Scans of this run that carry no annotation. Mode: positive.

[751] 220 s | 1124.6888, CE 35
# m/z | Rel. Int. %
1106.682 | 27.0
1105.666 | 19.1
1096.712 | 4.3
1066.679 | 100.0
1065.785 | 94.6
1038.678 | 4.4
995.655 | 6.2
994.618 | 6.9

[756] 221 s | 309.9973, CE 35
# m/z | Rel. Int. %
282.007 | 100.0
268.000 | 55.9
247.057 | 10.4
246.041 | 54.9
245.065 | 6.5
244.056 | 33.2
209.187 | 5.1
208.089 | 5.9
204.082 | 17.6
202.041 | 9.2

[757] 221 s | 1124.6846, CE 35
# m/z | Rel. Int. %
1106.618 | 27.4
1105.656 | 14.2
1096.654 | 3.6
1066.616 | 100.0
1065.620 | 67.6
1038.755 | 3.1
995.631 | 7.0
994.570 | 5.8

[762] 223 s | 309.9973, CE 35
# m/z | Rel. Int. %
281.992 | 100.0
267.987 | 46.9
247.156 | 7.4
246.044 | 50.9
245.292 | 5.4
244.062 | 24.6
209.138 | 3.9
204.104 | 16.7
201.945 | 7.5
177.000 | 5.4

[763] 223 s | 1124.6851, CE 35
# m/z | Rel. Int. %
1106.638 | 23.9
1105.677 | 23.5
1096.648 | 3.8
1095.638 | 3.4
1066.629 | 96.2
1065.654 | 100.0
1038.664 | 3.3
1037.639 | 3.2
995.609 | 7.4
994.607 | 7.0

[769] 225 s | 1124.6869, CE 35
# m/z | Rel. Int. %
1106.606 | 26.5
1105.650 | 12.1
1096.613 | 3.8
1066.611 | 100.0
1065.602 | 56.0
1038.654 | 4.1
995.589 | 7.4
994.552 | 3.6

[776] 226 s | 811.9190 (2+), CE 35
# m/z | Rel. Int. %
1166.587 | 15.9
1165.583 | 17.6
793.785 | 9.2
788.699 | 33.0
737.484 | 100.0
736.748 | 93.9
723.105 | 18.7
680.888 | 50.4
680.200 | 39.3
666.601 | 16.0

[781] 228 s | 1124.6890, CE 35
# m/z | Rel. Int. %
1106.690 | 22.4
1105.709 | 21.7
1096.729 | 3.1
1066.626 | 86.1
1065.690 | 100.0
1038.645 | 3.2
1037.672 | 3.7
995.606 | 6.3
994.532 | 7.2

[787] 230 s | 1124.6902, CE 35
# m/z | Rel. Int. %
1106.673 | 24.9
1105.730 | 21.6
1096.771 | 3.5
1095.652 | 3.6
1066.625 | 96.6
1065.708 | 100.0
1038.726 | 3.6
1037.724 | 3.3
995.727 | 6.9
994.635 | 8.5

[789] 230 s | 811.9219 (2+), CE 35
# m/z | Rel. Int. %
1165.636 | 21.4
802.257 | 10.4
793.696 | 10.9
788.584 | 29.8
737.517 | 55.1
736.790 | 100.0
722.999 | 17.7
681.041 | 23.6
680.264 | 51.3
666.198 | 15.4

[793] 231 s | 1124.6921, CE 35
# m/z | Rel. Int. %
1106.651 | 25.1
1105.658 | 19.9
1095.741 | 3.5
1066.647 | 100.0
1065.656 | 94.0
1038.680 | 4.2
995.709 | 6.8
994.589 | 7.8

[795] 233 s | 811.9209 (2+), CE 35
# m/z | Rel. Int. %
1166.572 | 6.6
1165.572 | 13.3
793.908 | 9.1
788.582 | 18.4
737.938 | 9.6
736.991 | 100.0
722.844 | 6.5
680.701 | 36.6
680.032 | 12.3
666.373 | 7.3

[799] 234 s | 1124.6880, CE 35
# m/z | Rel. Int. %
1106.634 | 25.6
1105.644 | 19.5
1066.658 | 99.7
1065.662 | 100.0
1038.661 | 3.7
1037.621 | 3.6
995.725 | 7.5
994.581 | 7.3

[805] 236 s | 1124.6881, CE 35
# m/z | Rel. Int. %
1106.672 | 25.9
1105.696 | 18.8
1096.678 | 3.5
1066.638 | 100.0
1065.718 | 84.8
1038.748 | 4.2
995.703 | 7.4
994.619 | 7.0

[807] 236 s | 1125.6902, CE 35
# m/z | Rel. Int. %
1107.640 | 29.3
1106.655 | 21.9
1097.636 | 3.7
1067.684 | 97.2
1066.789 | 100.0
1066.067 | 16.5
1039.638 | 3.3
996.691 | 7.8
995.579 | 7.9

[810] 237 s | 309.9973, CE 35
# m/z | Rel. Int. %
282.031 | 100.0
267.926 | 50.3
246.981 | 7.3
246.042 | 54.7
245.106 | 6.0
244.152 | 23.0
209.206 | 6.6
204.002 | 17.8
202.112 | 10.1
177.100 | 4.5

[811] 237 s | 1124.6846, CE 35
# m/z | Rel. Int. %
1106.707 | 22.6
1105.615 | 14.6
1096.729 | 4.1
1066.647 | 100.0
1065.670 | 74.4
1038.760 | 3.6
995.614 | 6.4
994.547 | 4.7

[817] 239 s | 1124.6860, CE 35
# m/z | Rel. Int. %
1106.607 | 27.2
1105.662 | 20.9
1096.608 | 3.9
1095.575 | 3.3
1066.655 | 100.0
1065.647 | 97.3
1038.656 | 4.1
995.601 | 6.8
994.551 | 8.5

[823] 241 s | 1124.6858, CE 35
# m/z | Rel. Int. %
1106.658 | 23.8
1105.697 | 21.5
1096.666 | 3.2
1095.590 | 3.0
1066.661 | 99.8
1065.692 | 100.0
1038.716 | 3.7
1037.674 | 3.8
995.688 | 7.3
994.693 | 7.5

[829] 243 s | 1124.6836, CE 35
# m/z | Rel. Int. %
1106.601 | 22.4
1105.650 | 23.0
1096.711 | 3.3
1095.653 | 3.4
1066.635 | 84.5
1065.642 | 100.0
1038.672 | 3.2
995.606 | 5.9
994.536 | 6.8

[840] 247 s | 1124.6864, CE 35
# m/z | Rel. Int. %
1106.597 | 23.6
1105.645 | 21.5
1096.629 | 3.2
1066.611 | 100.0
1065.620 | 98.9
1038.729 | 3.4
1037.627 | 3.0
995.629 | 7.1
994.532 | 6.9

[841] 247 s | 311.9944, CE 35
# m/z | Rel. Int. %
283.947 | 100.0
283.018 | 13.0
269.981 | 50.9
248.113 | 30.1
247.160 | 15.4
246.124 | 57.8
210.109 | 6.0
206.021 | 9.4
203.973 | 19.8
177.082 | 6.4

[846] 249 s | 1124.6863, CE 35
# m/z | Rel. Int. %
1106.635 | 23.7
1105.642 | 15.3
1096.650 | 4.5
1066.655 | 100.0
1065.692 | 72.7
1038.677 | 3.6
995.699 | 6.7
994.594 | 5.9

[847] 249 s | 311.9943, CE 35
# m/z | Rel. Int. %
283.953 | 100.0
269.969 | 59.2
248.111 | 32.5
247.158 | 10.8
246.084 | 51.9
211.144 | 5.6
210.076 | 4.5
206.052 | 7.1
203.999 | 16.1
176.984 | 4.4

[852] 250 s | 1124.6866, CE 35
# m/z | Rel. Int. %
1106.703 | 25.7
1105.628 | 19.8
1096.756 | 3.6
1095.620 | 3.4
1066.624 | 100.0
1065.628 | 82.3
1038.674 | 3.4
995.619 | 6.5
994.556 | 6.7

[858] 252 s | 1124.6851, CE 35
# m/z | Rel. Int. %
1106.640 | 27.0
1105.634 | 20.6
1096.668 | 3.6
1095.667 | 3.3
1066.665 | 100.0
1065.686 | 93.8
1038.627 | 4.8
995.630 | 6.1
994.672 | 7.3

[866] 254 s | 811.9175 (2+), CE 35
# m/z | Rel. Int. %
1222.602 | 7.5
1165.557 | 19.8
794.033 | 9.7
788.550 | 22.8
737.564 | 31.5
736.853 | 100.0
723.091 | 16.6
681.107 | 17.4
680.323 | 48.7
666.328 | 10.5

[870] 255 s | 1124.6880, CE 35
# m/z | Rel. Int. %
1106.643 | 24.3
1105.711 | 21.9
1096.630 | 3.8
1095.663 | 3.1
1066.613 | 88.4
1065.676 | 100.0
1038.657 | 4.2
1037.587 | 3.5
995.700 | 6.9
994.593 | 7.8

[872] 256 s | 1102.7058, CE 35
# m/z | Rel. Int. %
1084.509 | 39.9
1083.652 | 17.2
1044.394 | 25.6
892.422 | 17.2
666.246 | 98.8
665.238 | 100.0
648.345 | 29.2
647.240 | 27.7
486.287 | 25.1
485.305 | 23.7

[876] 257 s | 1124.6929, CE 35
# m/z | Rel. Int. %
1106.661 | 22.3
1105.832 | 17.6
1096.649 | 3.4
1066.643 | 100.0
1065.627 | 57.2
1038.650 | 4.6
995.573 | 7.4
994.555 | 4.4

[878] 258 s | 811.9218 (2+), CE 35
# m/z | Rel. Int. %
1165.599 | 17.7
1164.560 | 7.2
793.643 | 8.4
788.593 | 22.4
737.567 | 36.3
736.836 | 100.0
722.854 | 11.2
681.098 | 16.0
680.307 | 45.2
666.252 | 12.7

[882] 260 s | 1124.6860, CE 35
# m/z | Rel. Int. %
1106.637 | 25.5
1105.672 | 11.2
1066.642 | 100.0
1065.661 | 52.4
1038.671 | 3.8
995.637 | 7.8
994.574 | 4.3

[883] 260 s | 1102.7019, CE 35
# m/z | Rel. Int. %
1084.644 | 26.0
1083.550 | 23.5
1044.525 | 10.5
1043.392 | 14.7
666.275 | 30.3
665.252 | 100.0
647.278 | 30.1
607.275 | 10.9
486.238 | 13.5
485.317 | 19.3

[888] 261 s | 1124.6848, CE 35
# m/z | Rel. Int. %
1106.620 | 22.5
1105.639 | 21.7
1096.577 | 3.8
1095.634 | 3.6
1066.604 | 98.7
1065.646 | 100.0
1038.609 | 3.9
1037.656 | 3.0
995.581 | 5.6
994.598 | 7.8

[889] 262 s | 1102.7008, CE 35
# m/z | Rel. Int. %
1084.700 | 27.3
1083.622 | 20.9
1043.626 | 11.7
892.422 | 13.7
666.353 | 67.3
665.227 | 100.0
648.367 | 22.6
647.297 | 26.2
486.260 | 22.4
485.263 | 24.7

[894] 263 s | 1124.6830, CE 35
# m/z | Rel. Int. %
1106.738 | 23.3
1105.649 | 11.3
1096.684 | 3.4
1066.647 | 100.0
1065.643 | 59.0
1038.664 | 3.4
995.684 | 7.4
994.615 | 4.5

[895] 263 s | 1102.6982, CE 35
# m/z | Rel. Int. %
1084.630 | 25.4
1083.594 | 19.6
1044.497 | 11.3
1043.372 | 14.1
666.275 | 36.2
665.269 | 100.0
648.384 | 13.9
647.272 | 30.0
486.269 | 16.1
485.314 | 22.9

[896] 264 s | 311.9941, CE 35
# m/z | Rel. Int. %
283.974 | 100.0
283.031 | 11.9
269.917 | 51.3
269.140 | 6.4
248.004 | 33.6
247.055 | 14.5
246.087 | 57.6
211.164 | 6.7
206.094 | 7.3
204.020 | 19.0

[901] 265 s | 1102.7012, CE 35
# m/z | Rel. Int. %
1084.572 | 21.4
1083.578 | 22.7
1043.388 | 14.7
666.285 | 34.7
665.281 | 100.0
648.371 | 11.7
647.319 | 23.5
607.260 | 10.0
486.265 | 11.4
485.307 | 23.5

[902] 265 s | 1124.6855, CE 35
# m/z | Rel. Int. %
1106.700 | 23.1
1105.777 | 16.8
1096.697 | 4.2
1066.690 | 100.0
1065.685 | 72.7
1038.707 | 3.7
995.605 | 6.5
994.570 | 6.6

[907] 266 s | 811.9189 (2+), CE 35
# m/z | Rel. Int. %
1166.542 | 6.6
1165.573 | 9.9
1164.619 | 6.2
793.742 | 6.7
789.030 | 12.4
737.942 | 12.4
737.010 | 100.0
680.536 | 44.2
666.940 | 6.7
666.217 | 9.3

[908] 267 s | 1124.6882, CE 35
# m/z | Rel. Int. %
1106.638 | 23.3
1105.734 | 22.4
1096.683 | 3.6
1095.588 | 3.5
1066.626 | 92.2
1065.698 | 100.0
1038.623 | 3.5
1037.612 | 3.8
995.613 | 7.3
994.593 | 7.4

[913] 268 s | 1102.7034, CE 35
# m/z | Rel. Int. %
1084.578 | 26.8
1083.452 | 20.1
1043.326 | 10.7
892.448 | 12.4
666.379 | 36.3
665.299 | 100.0
648.378 | 13.0
647.297 | 30.0
486.238 | 15.9
485.291 | 20.7

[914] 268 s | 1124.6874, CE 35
# m/z | Rel. Int. %
1106.645 | 25.7
1105.631 | 17.4
1096.746 | 3.5
1066.653 | 100.0
1065.678 | 81.1
1038.711 | 3.9
995.681 | 7.4
994.572 | 5.8

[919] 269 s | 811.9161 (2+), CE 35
# m/z | Rel. Int. %
1165.556 | 20.7
793.698 | 12.0
789.081 | 15.5
788.330 | 13.8
737.517 | 68.5
736.839 | 100.0
723.527 | 12.3
680.851 | 24.8
680.226 | 50.9
666.170 | 11.7

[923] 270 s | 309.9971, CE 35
# m/z | Rel. Int. %
281.982 | 100.0
267.993 | 55.8
247.067 | 6.6
246.069 | 59.0
245.187 | 5.5
244.045 | 28.3
209.079 | 6.1
203.989 | 22.3
201.976 | 8.7
176.913 | 4.6

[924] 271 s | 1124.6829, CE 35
# m/z | Rel. Int. %
1106.595 | 26.3
1105.632 | 13.5
1096.667 | 3.6
1066.639 | 100.0
1065.656 | 73.1
1038.780 | 3.5
995.681 | 7.2
994.492 | 5.6

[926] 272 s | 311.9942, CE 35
# m/z | Rel. Int. %
283.968 | 100.0
269.930 | 59.0
248.009 | 31.1
247.062 | 8.9
246.059 | 56.0
211.097 | 7.1
210.161 | 5.5
205.979 | 7.9
204.054 | 18.3
177.031 | 5.5

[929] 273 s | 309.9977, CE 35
# m/z | Rel. Int. %
282.012 | 100.0
267.911 | 50.9
247.085 | 7.6
246.017 | 56.5
245.020 | 5.5
244.062 | 27.3
209.238 | 6.1
208.097 | 6.4
204.029 | 16.6
202.103 | 9.0

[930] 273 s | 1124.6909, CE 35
# m/z | Rel. Int. %
1106.658 | 22.6
1105.685 | 14.6
1096.620 | 3.2
1066.643 | 100.0
1065.650 | 58.3
1038.644 | 3.8
995.604 | 7.3
994.567 | 5.3

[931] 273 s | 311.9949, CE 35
# m/z | Rel. Int. %
284.029 | 100.0
283.283 | 9.6
269.932 | 57.8
248.146 | 31.2
247.118 | 14.1
246.013 | 59.0
211.139 | 5.6
205.924 | 9.3
204.028 | 17.2
177.118 | 5.1

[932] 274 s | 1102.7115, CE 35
# m/z | Rel. Int. %
1084.628 | 26.8
1083.552 | 19.3
1044.493 | 14.1
1043.399 | 13.0
666.291 | 50.9
665.272 | 100.0
648.332 | 12.7
647.284 | 26.8
486.196 | 13.6
485.303 | 16.6

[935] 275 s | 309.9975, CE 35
# m/z | Rel. Int. %
281.953 | 100.0
267.975 | 54.1
247.108 | 8.2
246.095 | 54.8
245.300 | 8.6
244.092 | 26.5
209.066 | 4.7
204.022 | 18.4
202.081 | 10.3
177.002 | 6.2

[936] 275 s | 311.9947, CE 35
# m/z | Rel. Int. %
283.994 | 100.0
283.097 | 11.6
269.923 | 52.9
248.073 | 25.9
247.064 | 16.1
245.962 | 55.4
210.995 | 6.3
206.090 | 8.0
203.958 | 18.3
177.061 | 7.0

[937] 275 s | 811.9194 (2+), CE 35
# m/z | Rel. Int. %
1165.669 | 11.8
1164.691 | 6.9
793.641 | 6.4
788.613 | 17.8
738.001 | 7.6
737.009 | 100.0
722.854 | 8.0
681.019 | 15.6
680.265 | 33.5
666.221 | 8.6

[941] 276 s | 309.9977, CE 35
# m/z | Rel. Int. %
282.012 | 100.0
267.914 | 56.8
247.127 | 8.4
246.058 | 58.0
245.064 | 4.7
244.043 | 25.1
209.111 | 5.0
208.175 | 5.6
204.013 | 16.4
202.031 | 9.3

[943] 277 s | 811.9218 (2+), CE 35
# m/z | Rel. Int. %
1165.596 | 14.5
802.186 | 7.2
793.648 | 8.2
788.597 | 18.6
737.926 | 8.6
736.970 | 100.0
722.840 | 8.6
681.027 | 16.7
680.253 | 35.4
666.203 | 8.2

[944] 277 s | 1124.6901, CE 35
# m/z | Rel. Int. %
1106.671 | 24.9
1105.699 | 21.9
1096.804 | 3.8
1095.673 | 3.4
1066.669 | 100.0
1065.705 | 93.7
1038.689 | 3.5
1037.752 | 3.8
995.681 | 7.3
994.623 | 8.1

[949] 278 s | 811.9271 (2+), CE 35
# m/z | Rel. Int. %
1166.586 | 8.5
1165.604 | 18.5
802.290 | 9.3
789.083 | 9.5
788.389 | 14.2
737.948 | 11.2
737.076 | 100.0
736.455 | 20.4
722.759 | 9.8
680.397 | 57.1

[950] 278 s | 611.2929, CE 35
# m/z | Rel. Int. %
578.250 | 26.3
450.197 | 24.2
449.234 | 100.0
448.296 | 44.8
437.195 | 13.2
399.258 | 22.6
398.271 | 86.0
397.247 | 35.3
366.202 | 10.7
195.087 | 13.0

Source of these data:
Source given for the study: Brassica oleracea var. capitata
Instrument: LTQ-FT (Thermo Fisher Scientific)
This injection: cultivar: Hatukoi; organism: Brassica oleracea var. capitata; tissue: leaf
Study: Comparison of leaf metabolites among cabbage varieties
